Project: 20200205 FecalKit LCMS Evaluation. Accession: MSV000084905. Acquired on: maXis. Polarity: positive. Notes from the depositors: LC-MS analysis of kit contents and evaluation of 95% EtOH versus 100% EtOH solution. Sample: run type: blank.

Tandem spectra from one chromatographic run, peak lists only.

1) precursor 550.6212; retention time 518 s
mz	550.625	298.331	223.090	253.095	263.146	384.733	547.247	138.899	281.124	547.118	152.009	547.328	435.192	513.011	221.059	267.179	428.224	215.132	90.948	417.733	243.920	307.211	413.316	548.464	351.166	548.514	111.054	281.087	295.108	387.794	423.218	184.885	249.075	433.134	487.064	493.238
Abundance	100	11	5	5	4	4	4	4	4	4	4	3	3	3	3	3	3	3	3	3	3	3	3	3	2	2	2	2	2	2	2	2	2	2	2	2

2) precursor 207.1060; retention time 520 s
mz	207.108	165.092	148.063	166.081	80.918	124.060	149.069	125.044	162.104	163.948	83.028	166.990
Abundance	100	71	64	28	23	17	16	11	10	9	8	5

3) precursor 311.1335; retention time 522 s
mz	311.137	309.154	293.274	237.093	111.089	195.077	139.053	189.071	123.016	183.040	165.068	85.071	187.865	309.311	99.087	194.074	213.095	295.285	207.081	162.889	214.193	196.842	241.222	139.089	184.147	256.237	98.077	111.073	114.065	142.099	176.973	179.080	198.165	95.056	126.970	249.135
Abundance	100	40	31	26	19	15	13	13	12	11	11	11	11	11	10	10	10	10	10	9	9	9	9	9	9	8	8	8	8	8	8	8	8	7	7	7

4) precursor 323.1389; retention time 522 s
mz	323.137	321.155	321.196	163.049	165.904	305.232	321.108	85.068	123.022	123.077	137.036	206.983	207.118	233.100	191.139	261.130	268.168	145.072	157.100	154.036	265.165	235.110	266.163	261.094	277.158	307.211	279.155	282.959
Abundance	100	38	24	14	13	13	13	13	11	11	10	10	10	10	9	9	9	9	9	8	7	7	7	7	7	7	6	5

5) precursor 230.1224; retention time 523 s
mz	230.126	184.869	177.140	148.063	170.040	190.884	151.055	167.129	182.945	140.969	147.051	109.037	201.036	121.944	185.869
Abundance	100	18	8	7	7	7	7	7	5	5	5	5	5	4	4

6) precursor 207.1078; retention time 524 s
mz	207.107	166.076	165.093	148.065	83.034	111.091	124.061
Abundance	100	30	26	25	11	6	6

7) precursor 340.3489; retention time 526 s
mz	338.332	321.304	340.349	83.055	100.048	303.293	114.063	95.056	121.076	97.075	97.036	85.070	322.307	212.183	139.090	156.117	81.038	109.074	136.096	226.202	123.016	111.093	123.093	304.299	80.917	107.058	282.267	191.161	179.163	198.169	125.071	221.207	153.142	139.122	338.198	127.088
Abundance	100	24	23	15	12	11	11	10	7	6	5	5	5	5	5	5	5	4	4	4	4	4	4	3	3	3	3	3	3	3	3	3	2	2	2	2

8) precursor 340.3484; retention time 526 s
mz	338.332	340.349	321.306	95.058	97.072	322.307	135.094	111.090	83.055	111.054	226.200	303.296	85.070	123.095	86.030	107.059	268.251	304.302	156.120	149.108	97.036	114.066	247.229	93.041	184.869	102.062	115.069	101.048	153.142	281.126	212.178	129.084	279.257	137.110	213.192	219.195
Abundance	100	59	25	13	12	9	8	7	6	6	5	5	5	5	4	4	4	4	3	3	3	3	3	3	3	3	3	3	3	3	3	2	2	2	2	2

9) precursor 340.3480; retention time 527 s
mz	340.349	338.332	321.305	303.292	83.055	111.053	109.073	135.093	97.074	198.168	322.312	114.067	304.294	121.076	123.093	125.109	81.040	139.091	197.172	167.122	82.044	265.249	95.058	240.222	212.183	170.137	116.081	139.124	185.153	226.206	268.248	237.256	142.098	153.105	247.244	149.111
Abundance	100	65	17	8	8	8	6	5	5	4	4	4	4	4	3	3	3	3	3	3	3	3	3	3	2	2	2	2	2	2	2	2	2	2	2	2

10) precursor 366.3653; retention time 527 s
mz	366.362	80.916	207.081	170.138	97.072	349.350	195.082	265.204	293.130	179.049	203.051	237.115	153.104	135.093	267.146	125.070	123.020	291.140	128.086	253.128	96.892	279.140	149.115	181.064	270.965	305.231	137.031	227.197	100.044	116.044	198.131	330.062	171.119	275.267	321.111	179.082
Abundance	100	33	23	23	22	20	17	14	14	13	13	13	12	11	11	11	10	10	10	10	10	10	9	9	9	9	9	9	8	8	8	8	8	8	8	7

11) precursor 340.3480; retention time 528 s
mz	340.349	338.334	321.304	97.073	303.290	111.090	135.090	149.110	128.083	114.068	83.055	322.313	81.039	95.057	254.236	305.311	102.065	226.205	170.133	151.131	198.169	184.151	88.052	158.136	211.081	123.091	79.022	97.036	85.073	121.076	136.099	109.076	124.092	305.237	139.123	142.099
Abundance	100	45	11	7	5	4	4	4	3	3	2	2	2	2	2	2	2	2	2	2	2	2	2	2	2	1	1	1	1	1	1	1	1	1	1	1

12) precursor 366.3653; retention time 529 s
mz	366.367	349.338	331.325	97.072	111.053	135.094	350.346	139.088	110.082	83.055	81.039	136.094	121.076	153.106	111.091	128.083	96.062	198.168	95.054	97.035	109.075	184.157	114.064	226.199	332.323	85.070	282.264	237.098	219.203	239.221	240.212	323.059	177.137	294.134	140.047	233.096
Abundance	100	18	8	8	5	5	5	4	4	4	4	4	3	3	3	3	3	3	3	2	2	2	2	2	2	2	2	2	2	2	2	2	2	2	2	2
